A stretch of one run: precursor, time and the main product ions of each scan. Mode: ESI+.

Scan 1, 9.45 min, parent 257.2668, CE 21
57.070(1)  131.934(1)  194.009(1)  194.212(1)  195.013(1)  196.005(1)  202.066(1)  206.106(1)  207.078(1)  257.267(100)

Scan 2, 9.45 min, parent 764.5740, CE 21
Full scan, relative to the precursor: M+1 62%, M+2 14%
102.128(100)  607.389(1)  663.454(2)  764.574(37)

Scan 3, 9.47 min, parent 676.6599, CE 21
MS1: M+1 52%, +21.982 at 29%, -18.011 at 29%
87.931(8)  103.939(9)  149.924(9)  183.890(7)  199.029(10)  203.086(39)  262.253(73)  264.268(15)  280.264(12)  290.284(17)  302.945(9)  461.527(8)  658.648(100)  676.655(91)

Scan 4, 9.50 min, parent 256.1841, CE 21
125.107(1)  194.009(6)  256.184(100)

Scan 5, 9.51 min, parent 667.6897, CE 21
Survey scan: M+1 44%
102.128(100)  103.131(16)  147.122(11)  153.004(13)  203.237(11)  358.117(12)  549.146(11)  566.567(35)  643.584(14)  667.687(21)

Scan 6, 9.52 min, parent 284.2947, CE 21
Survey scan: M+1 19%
80.948(1)  284.295(100)

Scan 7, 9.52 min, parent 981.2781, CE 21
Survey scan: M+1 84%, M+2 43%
149.045(69)  202.090(18)  221.084(85)  222.084(22)  225.043(42)  239.095(46)  281.051(68)  283.048(20)  295.104(24)  299.061(99)  300.062(45)  301.060(33)  341.017(35)  355.070(100)  356.070(42)  357.067(56)  359.028(59)  360.028(38)  361.027(34)  415.036(41)  417.034(26)  429.087(75)  430.089(33)  431.087(45)  503.106(36)  504.108(21)  505.104(28)  965.249(15)

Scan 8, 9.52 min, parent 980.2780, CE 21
141.923(1)  149.045(9)  167.055(1)  221.084(13)  225.043(6)  239.095(10)  281.051(14)  285.010(2)  295.104(3)  299.062(19)  326.967(1)  341.018(7)  344.976(2)  355.070(22)  359.029(14)  400.984(1)  415.037(8)  418.996(1)  429.089(15)  437.851(1)  475.005(1)  503.107(6)  980.277(100)

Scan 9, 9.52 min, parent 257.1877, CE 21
52.929(1)  53.062(1)  111.880(1)  153.170(1)  166.106(1)  189.897(1)  195.012(4)  196.005(2)  211.818(1)  257.188(100)

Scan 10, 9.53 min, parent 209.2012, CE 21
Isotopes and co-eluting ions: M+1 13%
149.023(4)  209.201(100)

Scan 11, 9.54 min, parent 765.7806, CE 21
85.101(1)  102.128(100)  103.131(17)  608.394(1)  646.649(1)  664.459(1)

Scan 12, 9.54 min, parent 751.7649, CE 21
88.112(100)  89.115(14)  664.458(1)

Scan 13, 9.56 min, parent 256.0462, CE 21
125.107(7)  194.009(61)  256.046(100)

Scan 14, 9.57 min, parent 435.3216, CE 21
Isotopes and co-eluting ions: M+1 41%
64.896(21)  215.047(25)  229.094(22)  237.728(24)  250.920(24)  256.078(24)  337.806(27)  352.064(25)  435.325(100)

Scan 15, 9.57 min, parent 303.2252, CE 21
93.057(9)  102.128(100)  108.930(10)  135.834(10)  160.209(10)  179.142(10)  200.191(9)  251.098(10)

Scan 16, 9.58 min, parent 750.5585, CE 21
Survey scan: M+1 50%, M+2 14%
88.112(100)  551.327(1)  607.391(1)  663.454(1)  750.558(58)

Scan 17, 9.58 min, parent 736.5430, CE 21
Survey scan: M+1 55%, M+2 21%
102.128(3)  214.190(2)  299.302(2)  400.412(2)  445.459(2)  495.265(3)  551.327(9)  607.388(13)  663.020(2)  663.454(14)  736.542(100)

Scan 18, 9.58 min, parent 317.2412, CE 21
91.011(10)  102.128(100)  144.855(11)  194.791(10)  257.951(11)  280.266(10)

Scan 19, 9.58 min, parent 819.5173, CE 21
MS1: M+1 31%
156.175(42)  184.073(100)  225.899(36)  252.763(40)  551.585(39)  634.584(55)  735.957(38)

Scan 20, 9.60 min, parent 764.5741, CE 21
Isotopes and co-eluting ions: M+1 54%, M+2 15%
102.128(100)  607.392(1)  663.453(2)  764.574(40)

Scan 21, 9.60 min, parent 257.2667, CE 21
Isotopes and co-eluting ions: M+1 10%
102.043(1)  194.010(1)  195.013(3)  196.005(1)  198.842(1)  203.763(1)  210.268(1)  257.267(100)

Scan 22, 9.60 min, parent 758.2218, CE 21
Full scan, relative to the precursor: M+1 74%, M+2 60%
149.045(8)  167.055(3)  172.050(3)  184.073(32)  221.085(6)  239.095(5)  240.200(3)  246.200(3)  281.051(18)  299.062(31)  316.072(3)  341.018(8)  343.998(2)  355.070(12)  359.028(14)  415.003(3)  415.036(16)  429.088(14)  503.107(10)  667.660(3)  758.222(100)

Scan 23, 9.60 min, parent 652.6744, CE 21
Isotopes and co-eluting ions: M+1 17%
88.112(100)  220.186(6)  284.295(12)  302.306(9)  314.880(5)  336.131(6)  350.938(6)  359.369(9)  451.896(6)  457.542(6)  504.872(7)  565.567(13)  593.599(10)  634.589(7)  634.648(36)

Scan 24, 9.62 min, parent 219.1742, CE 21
219.048(3)  219.102(2)  219.138(13)  219.174(100)  219.212(2)

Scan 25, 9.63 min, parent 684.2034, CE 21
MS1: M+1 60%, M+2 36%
73.047(7)  104.984(3)  149.045(7)  221.084(6)  225.043(9)  281.050(4)  299.061(4)  341.018(11)  355.070(25)  359.028(20)  429.089(36)  500.791(3)  681.508(4)  684.202(100)

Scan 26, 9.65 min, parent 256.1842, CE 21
125.107(1)  194.009(6)  256.184(100)

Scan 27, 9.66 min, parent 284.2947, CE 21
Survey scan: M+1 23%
203.085(2)  284.295(100)

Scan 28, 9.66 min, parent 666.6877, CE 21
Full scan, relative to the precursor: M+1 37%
77.064(5)  83.089(4)  102.128(100)  113.131(4)  146.143(4)  163.061(6)  167.183(5)  394.084(5)  447.707(5)  465.017(5)  497.272(9)  498.277(4)  550.869(5)  554.338(9)  565.566(17)  648.666(43)  666.682(47)

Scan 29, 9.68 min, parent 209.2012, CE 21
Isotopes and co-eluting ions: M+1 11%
135.080(1)  149.023(5)  167.034(1)  209.201(100)

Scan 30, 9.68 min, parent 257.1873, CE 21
57.901(1)  120.953(1)  155.800(2)  195.011(3)  196.005(2)  234.966(1)  235.224(1)  241.905(1)  257.187(100)

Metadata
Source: Homo sapiens; human cytomegalovirus
Mass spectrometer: Thermo Orbitrap Exploris 240
Strain: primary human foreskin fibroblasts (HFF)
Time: 72 hours post infection
Method: positive mode, reversed phase C18
Treatment: HCMV infection with vehicle (water)
Material: cultured primary fibroblast cells
Run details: dna synthesis inhibtor: H20 Time
Study: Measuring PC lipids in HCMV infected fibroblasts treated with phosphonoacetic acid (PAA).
